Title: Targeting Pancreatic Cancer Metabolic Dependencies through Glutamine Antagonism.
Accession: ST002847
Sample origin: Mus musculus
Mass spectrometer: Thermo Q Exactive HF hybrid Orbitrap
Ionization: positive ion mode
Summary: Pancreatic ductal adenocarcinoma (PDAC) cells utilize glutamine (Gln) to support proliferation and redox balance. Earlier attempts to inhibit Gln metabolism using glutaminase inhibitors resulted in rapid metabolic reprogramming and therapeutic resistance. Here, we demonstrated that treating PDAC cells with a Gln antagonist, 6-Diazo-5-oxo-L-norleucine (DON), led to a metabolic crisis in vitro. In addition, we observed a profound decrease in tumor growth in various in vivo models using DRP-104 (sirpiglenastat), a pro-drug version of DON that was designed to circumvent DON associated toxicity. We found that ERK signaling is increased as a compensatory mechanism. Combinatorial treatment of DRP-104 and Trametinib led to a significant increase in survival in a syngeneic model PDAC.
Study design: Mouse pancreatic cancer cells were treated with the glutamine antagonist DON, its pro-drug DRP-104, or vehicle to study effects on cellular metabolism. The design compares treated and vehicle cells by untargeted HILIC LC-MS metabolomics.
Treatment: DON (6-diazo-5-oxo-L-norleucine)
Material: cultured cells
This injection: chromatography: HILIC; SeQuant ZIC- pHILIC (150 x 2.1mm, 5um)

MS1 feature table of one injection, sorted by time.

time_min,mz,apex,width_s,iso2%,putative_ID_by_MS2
12.52,315.0582,5.4e6,13,1,
12.52,245.1129,2.8e6,14,-,
12.52,337.0398,1.1e6,17,-,
12.52,97.0288,8.6e5,14,-,
12.54,212.0435,4.4e6,13,-,
12.56,258.1098,3.8e6,6,-,
12.56,132.0767,2.0e6,6,-,
12.59,428.0355,1.1e6,22,-,
12.63,192.0322,2.1e6,15,3,
12.66,196.0395,8.3e5,15,4,
12.66,146.0269,7.5e5,14,-,
12.68,98.9846,1.4e6,18,-,
12.83,231.0973,2.1e6,13,-,
12.88,187.0711,6.3e5,12,-,
12.90,156.0767,8.9e5,39,-,
12.99,234.0768,3.5e6,21,2,
12.99,250.0506,6.5e5,15,5,
12.99,330.0721,3.3e5,22,-,
13.01,253.0080,4.3e5,16,-,
13.10,97.0288,3.3e5,17,-,
13.17,357.0550,2.2e6,9,1,
13.17,112.0508,3.4e5,729,-,
13.19,335.0732,1.1e7,12,1,C9H20O11P+
13.19,308.0904,4.8e6,161,-,
13.30,146.9802,2.9e6,798,-,
13.30,109.0287,5.7e5,13,-,
13.33,114.0915,4.7e5,748,-,
13.50,243.0261,5.1e5,14,-,
13.54,213.0979,3.9e6,22,-,
13.54,203.0524,4.3e5,11,-,
13.78,213.0978,4.5e6,19,4,
13.78,405.0086,3.5e6,17,1,C9H15N2O12P2+
13.78,214.0905,2.8e6,205,-,
13.78,422.0347,7.3e5,18,-,
13.78,584.0871,6.8e5,13,4,
13.80,97.0288,3.7e5,16,-,
13.99,364.0644,1.6e6,13,-,
14.01,152.0565,5.9e5,15,-,
14.06,395.0242,1.4e6,17,2,
14.12,176.0375,3.2e5,14,-,
14.18,98.9846,5.8e5,14,-,
14.18,225.0155,5.4e5,12,-,
14.21,127.0390,8.2e5,13,-,
14.21,207.0053,2.9e5,12,-,
14.23,283.0184,8.3e5,13,-,
14.25,277.1026,2.3e6,13,1,
14.25,427.0941,7.2e5,13,7,
14.32,242.6416,8.8e5,16,-,
14.46,263.0867,5.6e5,12,-,
14.59,104.0878,3.6e5,4,-,
14.61,104.0883,3.5e5,10,-,
14.67,104.0880,4.9e5,5,-,
14.70,105.1043,4.7e5,10,-,
14.72,104.1265,5.8e5,12,-,
14.76,105.1043,5.7e5,15,-,
14.79,104.1073,1.6e8,27,-,
14.83,104.0877,6.1e5,4,-,
14.87,635.1388,5.0e5,17,9,
14.87,104.1271,4.6e5,6,-,
14.89,613.1577,3.5e6,14,5,
14.89,213.0980,2.8e6,46,-,
14.89,307.0824,2.3e6,14,-,
14.89,104.1265,6.2e5,15,-,
14.89,307.5837,3.8e5,14,-,
14.91,104.0883,5.4e5,12,-,
14.93,234.0766,1.3e6,60,-,
14.95,277.1022,4.3e5,12,-,
15.00,556.1359,6.4e5,13,8,
15.00,206.1517,3.4e5,23,-,
15.02,278.5715,5.1e5,15,-,
15.02,104.0886,3.2e5,8,-,
15.11,188.1153,4.2e6,18,-,
15.11,375.2227,1.0e6,15,-,
15.11,249.0712,8.2e5,12,-,
15.11,263.0867,7.2e5,15,-,
15.11,245.0763,4.9e5,13,-,
15.44,176.9614,4.4e5,22,-,
15.47,213.0979,2.7e6,21,-,
15.49,142.9385,3.8e5,25,-,
16.02,213.0979,1.9e6,7,-,
16.08,90.0919,4.2e5,50,-,
16.10,213.0980,2.0e6,16,-,
16.26,203.1501,3.9e6,24,-,
16.35,213.0979,1.9e6,15,-,
16.35,142.9480,4.7e5,67,-,
16.61,179.1283,4.7e5,22,-,
16.61,233.9146,3.4e5,142,-,
16.69,213.0979,2.0e6,11,-,
16.81,405.0083,4.1e5,16,-,
16.87,213.0980,2.3e6,14,-,
17.07,189.1596,7.8e5,20,-,
17.18,213.0980,1.6e6,12,-,
17.44,87.1002,2.3e6,38,-,
17.50,86.0970,3.3e7,39,-,
17.62,213.0980,1.3e6,17,-,
17.79,70.0658,3.2e5,29,-,
17.83,116.0708,3.3e6,32,-,
17.83,133.0971,3.2e6,31,-,
17.83,213.0979,1.3e6,5,-,
17.83,115.0868,7.8e5,31,-,
18.01,213.0980,1.4e6,11,-,
18.03,189.1344,3.5e5,20,-,
18.12,246.1809,2.7e6,24,-,
18.12,213.0980,1.6e6,9,-,
18.19,123.0554,4.2e5,42,-,
18.26,161.1283,6.4e5,25,-,
18.34,213.0980,1.6e6,8,-,
18.66,137.0709,4.9e5,27,-,
18.68,213.0980,1.6e6,11,-,
18.77,234.0767,3.5e6,131,-,
18.77,250.0506,1.0e6,63,3,
18.84,213.0979,1.6e6,11,-,
18.97,213.0980,1.6e6,7,-,
19.13,213.0979,2.1e6,11,-,
19.22,213.0980,2.4e6,5,-,
19.22,169.0946,7.3e5,26,-,
19.24,130.0863,6.2e6,29,-,
19.24,358.1997,9.1e5,22,-,
19.26,147.1126,9.8e6,29,-,
19.26,84.0814,2.3e6,29,-,
19.31,155.1268,6.5e6,28,-,
19.31,137.1033,3.8e6,28,-,
19.31,213.0980,2.4e6,20,-,
19.31,177.1088,3.9e5,24,-,
19.33,90.0951,1.8e6,28,-,
19.33,366.2137,3.9e5,22,4,
19.33,191.0766,3.5e5,25,-,
19.66,213.0980,1.7e6,20,-,
20.19,175.1187,3.5e7,36,-,
20.21,184.1301,4.7e5,35,-,
20.21,176.1159,4.3e5,32,-,
20.21,386.2053,4.2e5,27,5,
20.23,130.0974,3.1e5,31,-,
20.26,176.1220,2.4e6,36,-,
20.26,213.0979,2.1e6,35,-,
20.26,167.1035,3.3e5,30,-,
20.28,185.1270,3.9e7,36,-,
20.28,184.1239,1.6e6,34,-,
20.28,396.2137,4.3e5,26,-,
20.28,158.0923,3.3e5,34,-,
20.62,213.0980,1.8e6,17,-,
20.84,164.9299,3.3e5,285,-,
21.05,213.0980,1.6e6,22,-,
21.50,213.0980,1.6e6,14,-,
21.89,213.0980,1.7e6,19,-,
22.07,213.0979,1.6e6,5,-,
22.27,213.0980,1.7e6,10,-,
22.43,213.0980,1.6e6,8,-,
22.95,213.0980,1.7e6,34,-,
23.04,250.0506,1.2e6,201,-,
23.31,213.0980,1.7e6,12,-,
23.43,213.0980,1.8e6,7,-,
23.56,157.1699,3.3e5,107,-,
23.95,213.0980,1.6e6,15,-,
24.06,213.0979,1.6e6,5,-,
24.49,74.0971,1.8e6,17,-,
24.49,166.9748,1.4e6,56,-,
24.52,234.0768,4.7e6,260,-,
24.55,212.0325,3.3e6,49,-,
24.55,128.9259,3.9e5,14,-,
24.58,128.9279,8.0e5,10,-,
24.62,122.0248,3.1e5,14,-,
24.65,128.9800,1.2e6,8,-,
24.65,78.0807,3.5e5,8,-,
24.65,78.0924,3.3e5,14,-,
24.68,128.9262,9.1e5,16,-,
24.68,122.0017,5.3e5,6,-,
24.68,603.8181,3.7e5,16,-,
24.68,78.0697,3.2e5,8,-,
24.68,121.9795,3.1e5,10,-,
24.68,78.0814,3.1e5,10,-,
24.68,393.8625,3.1e5,25,-,
24.72,636.7905,1.4e6,23,-,
24.72,822.7913,6.1e5,23,-,
24.72,212.9355,5.0e5,32,-,
24.72,581.8354,4.3e5,23,-,
24.72,954.6828,3.6e5,22,-,
24.72,583.8083,3.4e5,22,-,
24.72,526.8294,3.4e5,25,-,
24.72,696.8182,3.1e5,18,-,
24.72,731.7495,3.1e5,16,-,
24.75,234.9173,7.4e7,33,1,
24.75,274.9096,7.3e7,32,1,
24.75,340.8813,4.1e7,30,1,
24.75,380.8736,2.7e7,28,1,
24.75,446.8451,1.7e7,27,2,
24.75,486.8376,1.0e7,23,2,
24.75,208.9381,8.3e6,33,-,
24.75,318.8993,7.8e6,32,1,
24.75,314.9019,7.5e6,28,-,
24.75,424.8630,6.0e6,27,2,
24.75,658.7725,3.2e6,22,4,
24.75,592.8011,3.1e6,23,10,
24.75,420.8656,3.1e6,25,-,
24.75,354.8942,2.6e6,27,-,
24.75,508.8451,2.5e6,27,4,
24.75,486.8628,2.4e6,27,4,
24.75,296.9174,2.4e6,32,-,
24.75,530.8269,2.1e6,23,3,
24.75,570.8450,2.1e6,25,4,
